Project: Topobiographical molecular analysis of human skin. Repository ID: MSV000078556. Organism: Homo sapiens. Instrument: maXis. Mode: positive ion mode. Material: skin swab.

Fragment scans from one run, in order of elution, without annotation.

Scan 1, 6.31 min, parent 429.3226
196.128 7
225.990 8
233.229 8
259.161 8
313.115 11
324.323 48
325.327 26
367.289 8
374.668 7
381.220 7
384.733 8
386.211 7
389.172 9
395.283 7
409.339 7
411.276 7
427.240 8
427.295 7
427.379 14
429.317 100

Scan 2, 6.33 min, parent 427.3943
95.081 5
109.105 5
133.087 5
134.093 4
163.039 4
177.109 4
204.084 5
213.109 5
233.116 4
239.153 8
240.143 7
249.178 5
281.162 5
297.176 5
324.328 100
325.329 23
341.264 4
407.341 17
408.340 6
409.343 5
427.391 20

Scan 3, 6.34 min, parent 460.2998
123.080 5
131.001 5
134.093 5
138.054 5
151.103 6
177.114 5
195.121 7
196.109 6
201.014 6
213.216 6
257.245 6
263.235 4
271.902 5
315.182 6
336.192 6
358.224 5
363.310 100
364.316 18
365.193 7
365.313 10
368.172 5
371.163 3
380.336 7
386.298 5
423.293 5
441.311 10
458.345 4

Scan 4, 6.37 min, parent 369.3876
106.057 7
109.103 5
147.119 6
227.115 6
227.214 5
234.107 5
239.113 5
300.235 4
317.142 5
324.322 30
327.196 6
345.197 5
345.206 4
351.156 8
367.140 5
369.384 100

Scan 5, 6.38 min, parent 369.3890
97.102 5
111.116 5
128.997 5
211.137 6
221.082 9
227.127 10
240.138 5
246.742 5
276.204 6
306.143 6
308.188 5
317.213 5
324.325 16
325.328 4
351.147 3
367.148 7
369.384 100

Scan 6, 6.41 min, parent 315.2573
95.087 15
97.100 14
105.032 9
107.086 26
109.100 13
111.077 8
115.078 10
121.100 29
122.104 8
123.115 13
124.119 8
125.093 10
127.150 8
135.116 54
136.125 7
137.135 14
141.164 8
143.105 8
149.060 15
149.128 15
176.052 8
177.093 9
183.177 8
199.021 7
199.181 8
205.195 100
206.196 21
208.203 7
223.204 91
224.210 21
241.215 18
251.238 16
261.227 8
277.176 8
297.244 32
298.244 8

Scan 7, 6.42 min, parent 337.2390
119.086 10
151.093 7
193.084 16
236.920 10
251.133 10
257.248 8
308.265 8
311.906 10
319.282 12
321.305 8
335.184 13
335.218 6
337.239 100

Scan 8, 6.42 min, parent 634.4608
119.070 6
133.086 6
153.057 7
155.133 10
173.097 8
177.110 13
209.122 7
267.163 8
275.190 6
291.195 7
297.169 5
303.185 5
317.203 6
319.223 11
322.252 6
335.261 6
336.247 12
337.231 13
338.109 8
339.159 5
341.190 7
353.204 7
370.191 7
410.333 9
423.203 7
453.248 7
468.346 6
471.350 8
473.796 8
527.310 9
553.289 11
617.420 37
618.424 13
619.444 5
632.532 8
634.453 100

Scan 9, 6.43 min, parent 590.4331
97.100 6
109.101 6
121.064 9
123.043 6
125.062 6
131.067 11
133.087 12
137.058 6
142.937 7
146.094 6
147.081 6
167.108 7
177.114 9
178.108 7
210.107 6
215.064 7
221.132 7
222.145 7
247.203 7
273.222 7
291.231 14
299.203 6
323.108 6
326.163 6
335.256 7
341.194 10
424.202 6
447.254 16
489.768 7
510.113 7
531.253 7
573.400 68
574.403 21
580.113 8
587.348 7
590.425 100

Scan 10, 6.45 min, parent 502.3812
89.060 5
118.075 6
119.092 7
120.086 5
124.995 6
133.087 18
145.074 5
165.093 7
171.094 5
177.111 11
209.114 6
221.135 8
239.148 19
254.985 5
257.248 6
292.227 5
301.279 5
316.184 5
323.254 5
335.266 5
345.234 6
359.205 47
360.211 9
382.704 5
385.962 5
407.338 80
408.341 33
424.364 60
425.370 9
441.319 10
456.734 5
485.348 100
486.351 18
487.337 8
487.364 8
499.829 5

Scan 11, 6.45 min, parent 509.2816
134.094 3
270.803 4
407.336 4
409.347 4
429.318 100
430.323 24
449.796 4
495.387 5
507.326 24

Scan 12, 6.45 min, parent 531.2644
97.102 4
111.043 4
126.100 5
142.891 4
142.938 7
147.114 4
171.118 4
177.109 4
196.028 4
210.112 4
221.132 4
244.122 4
279.073 4
319.195 4
319.220 4
355.246 4
360.908 4
378.128 4
397.257 4
398.300 5
403.249 5
405.142 5
413.266 8
427.309 7
428.310 5
445.283 4
450.290 4
452.395 7
455.273 4
466.073 4
485.741 4
493.347 4
511.434 4
513.288 4
529.349 12
531.258 100
